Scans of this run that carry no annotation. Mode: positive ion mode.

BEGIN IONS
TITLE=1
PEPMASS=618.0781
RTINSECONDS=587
201.090 10
214.090 7
232.077 19
261.222 25
283.110 4
317.238 15
329.150 4
335.262 4
358.291 4
386.245 6
387.271 5
388.281 13
401.174 19
402.162 7
453.171 4
471.313 7
473.337 5
511.201 3
529.168 18
530.119 4
583.205 5
584.297 6
587.130 4
599.344 10
600.309 23
600.822 3
601.221 100
602.263 35
END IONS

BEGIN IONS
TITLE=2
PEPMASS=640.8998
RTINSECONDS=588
196.114 8
214.092 9
329.193 6
382.239 8
405.122 10
407.125 13
409.232 7
429.156 15
492.280 10
493.328 13
494.269 15
495.328 34
511.277 31
512.290 14
513.301 54
514.366 15
529.218 12
542.285 35
578.388 6
594.252 32
595.290 18
596.284 61
597.277 23
598.253 15
622.332 52
623.293 10
624.278 100
625.346 19
END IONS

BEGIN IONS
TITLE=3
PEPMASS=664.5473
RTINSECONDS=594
336.122 2
338.188 2
353.965 3
354.151 3
433.162 1
449.203 1
451.230 4
467.248 2
479.229 2
507.264 1
523.317 1
533.283 4
534.319 2
549.294 4
550.239 2
551.225 6
552.213 2
553.190 2
564.318 5
565.281 1
592.256 2
606.231 11
607.262 6
620.319 4
645.537 1
646.318 100
647.297 40
648.309 5
END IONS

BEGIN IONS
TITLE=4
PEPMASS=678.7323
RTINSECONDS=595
218.069 13
252.115 5
336.169 32
337.148 6
352.198 53
353.185 12
354.145 18
365.215 9
368.183 5
370.166 11
447.213 6
449.177 9
451.235 14
452.195 6
465.226 50
466.257 14
467.256 8
549.303 5
565.244 100
566.284 21
567.315 8
578.312 83
579.307 22
580.314 7
606.244 8
659.381 7
660.347 5
662.238 5
END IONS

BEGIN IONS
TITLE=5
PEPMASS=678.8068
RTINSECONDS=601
218.074 2
236.107 1
336.067 2
338.152 3
350.097 1
352.147 4
353.137 1
354.162 28
355.176 4
368.265 2
447.333 1
449.217 1
465.250 5
467.233 22
468.265 6
549.339 2
551.256 1
553.170 2
563.271 1
565.251 8
566.318 3
567.265 100
578.268 10
579.275 3
658.348 2
659.336 10
660.281 4
661.361 3
END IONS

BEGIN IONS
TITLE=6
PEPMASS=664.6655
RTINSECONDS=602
263.065 3
275.293 3
336.156 4
338.076 4
350.229 2
354.177 7
381.063 2
433.255 5
438.180 2
451.183 3
452.970 3
495.356 3
533.260 6
539.304 3
551.313 15
552.275 4
553.220 25
562.290 5
564.263 6
579.299 3
592.264 3
606.234 12
607.247 3
627.239 3
645.276 6
646.315 100
647.309 44
648.266 6
END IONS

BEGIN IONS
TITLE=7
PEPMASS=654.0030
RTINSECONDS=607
279.095 15
396.290 28
405.186 10
407.141 18
423.224 17
441.329 18
442.278 10
506.352 16
507.302 27
508.351 35
509.335 49
510.287 14
511.298 34
512.259 9
513.286 23
525.344 53
526.417 22
527.349 73
528.284 17
566.351 11
608.329 81
609.290 37
610.352 100
611.408 31
636.329 91
637.325 28
638.325 62
639.302 14
END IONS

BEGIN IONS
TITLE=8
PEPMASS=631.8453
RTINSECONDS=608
214.156 11
232.093 30
247.091 19
261.266 32
275.199 66
276.216 12
313.216 10
317.225 15
331.272 10
335.090 46
349.301 25
356.276 12
400.248 13
402.230 18
471.249 19
478.277 12
485.304 18
487.383 18
595.239 13
596.327 18
612.268 12
612.987 14
613.241 27
613.382 10
613.968 11
614.292 100
615.263 38
616.327 34
END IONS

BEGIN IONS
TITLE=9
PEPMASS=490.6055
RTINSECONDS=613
230.055 2
248.127 2
256.052 3
257.077 1
274.031 2
292.070 5
293.071 1
298.141 2
316.118 2
436.282 16
437.289 6
438.313 1
454.277 83
455.254 24
456.253 5
472.300 100
473.263 29
473.989 1
474.341 2
END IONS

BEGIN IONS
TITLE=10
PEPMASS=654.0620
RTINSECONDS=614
196.076 18
279.022 10
396.261 11
407.095 16
442.215 14
478.209 11
507.289 32
508.318 33
509.253 31
511.277 20
513.327 44
525.205 37
526.377 31
527.333 45
528.369 26
543.256 25
594.235 14
608.403 79
609.292 21
610.315 54
622.045 11
622.578 17
627.304 16
634.326 11
635.349 17
636.285 100
637.262 25
638.302 18
END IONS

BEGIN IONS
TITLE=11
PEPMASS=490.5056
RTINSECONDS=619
256.025 2
274.018 1
275.117 1
278.279 1
292.140 3
298.089 1
316.091 1
359.177 6
360.210 5
381.174 4
421.246 1
436.297 5
437.304 3
438.266 1
454.279 36
455.286 9
471.281 1
472.283 100
473.301 25
474.208 2
474.408 3
END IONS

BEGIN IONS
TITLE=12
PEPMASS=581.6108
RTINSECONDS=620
199.032 13
213.990 8
215.010 11
229.111 4
243.093 43
244.116 5
257.090 5
271.158 16
273.100 7
287.098 24
303.103 8
315.119 8
331.116 61
333.202 7
335.178 6
347.152 18
375.224 13
379.156 4
423.174 5
449.209 4
466.241 7
469.208 100
470.118 27
509.230 49
510.304 15
523.273 5
553.304 8
562.991 7
END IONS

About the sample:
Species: Fungi
Acquired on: amaZon X
Preparation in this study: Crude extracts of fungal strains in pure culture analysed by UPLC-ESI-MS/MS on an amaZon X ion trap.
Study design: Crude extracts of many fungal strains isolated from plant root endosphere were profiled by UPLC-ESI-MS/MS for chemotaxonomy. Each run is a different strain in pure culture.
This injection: method: UPLC-ESI-MS/MS, amaZon X; material: crude extract of pure fungal culture; setting: root endosphere isolate
Title: Metabolomics-based chemotaxonomy of root endophytic fungi - UPLC-ESI-MS/MS dataset
Accession: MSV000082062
